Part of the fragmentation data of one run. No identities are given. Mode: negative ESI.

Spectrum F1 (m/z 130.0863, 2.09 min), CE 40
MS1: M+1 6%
m/z | 80.0637 | 88.0391 | 102.9875 | 130.0867
Abund | 8 | 19 | 7 | 100

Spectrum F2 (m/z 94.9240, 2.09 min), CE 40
m/z | 78.9580
Abund | 100

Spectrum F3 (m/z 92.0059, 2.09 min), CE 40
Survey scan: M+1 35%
m/z | 51.0677 | 51.9296 | 57.0215 | 58.0035 | 60.0917 | 85.0369
Abund | 96 | 100 | 88 | 77 | 78 | 80

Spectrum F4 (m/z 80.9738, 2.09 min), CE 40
m/z | 80.9162 | 80.9631
Abund | 100 | 42

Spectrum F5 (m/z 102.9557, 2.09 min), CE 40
m/z | 57.0336 | 74.0240
Abund | 100 | 69

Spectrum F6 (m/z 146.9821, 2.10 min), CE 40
m/z | 89.0233 | 104.9584 | 120.9539 | 144.9543
Abund | 83 | 37 | 100 | 44

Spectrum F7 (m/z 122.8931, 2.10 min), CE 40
m/z | 55.0839 | 60.1416 | 95.1638 | 122.8930
Abund | 9 | 10 | 10 | 100

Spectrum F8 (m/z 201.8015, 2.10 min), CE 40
m/z | 89.0230 | 129.0035 | 156.9100 | 156.9987 | 164.8356 | 166.8326 | 201.8016
Abund | 8 | 18 | 4 | 21 | 100 | 39 | 70

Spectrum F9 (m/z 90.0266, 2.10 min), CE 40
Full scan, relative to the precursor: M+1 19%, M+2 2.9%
m/z | 50.2876 | 90.0268
Abund | 10 | 100

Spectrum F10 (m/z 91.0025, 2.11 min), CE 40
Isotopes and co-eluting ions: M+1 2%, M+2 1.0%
m/z | 50.5137 | 53.4842 | 65.6604
Abund | 93 | 100 | 86

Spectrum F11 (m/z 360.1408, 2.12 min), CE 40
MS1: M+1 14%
m/z | 78.9574 | 115.0031 | 125.9073 | 165.1013 | 209.0919 | 226.1206 | 232.2236 | 342.1256 | 360.1420
Abund | 82 | 22 | 18 | 31 | 43 | 22 | 24 | 33 | 100

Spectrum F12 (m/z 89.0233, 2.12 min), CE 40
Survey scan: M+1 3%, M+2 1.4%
m/z | 71.0127 | 87.0076 | 89.0233
Abund | 3 | 2 | 100

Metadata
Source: Homo sapiens
MS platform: Thermo Orbitrap Exploris 120
Study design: Whole blood metabolomics of patients with maple syrup urine disease (BCKDHA mutation), patients after liver transplantation, and healthy controls. The design compares disease and post-transplant groups with healthy controls in positive and negative ion modes.
Sample: method: negative ion mode, C18; material: whole blood; chromatography: Reversed phase; ACQUITY UPLC BEH C18 (100 x 2.1mm,1.7um)
Study: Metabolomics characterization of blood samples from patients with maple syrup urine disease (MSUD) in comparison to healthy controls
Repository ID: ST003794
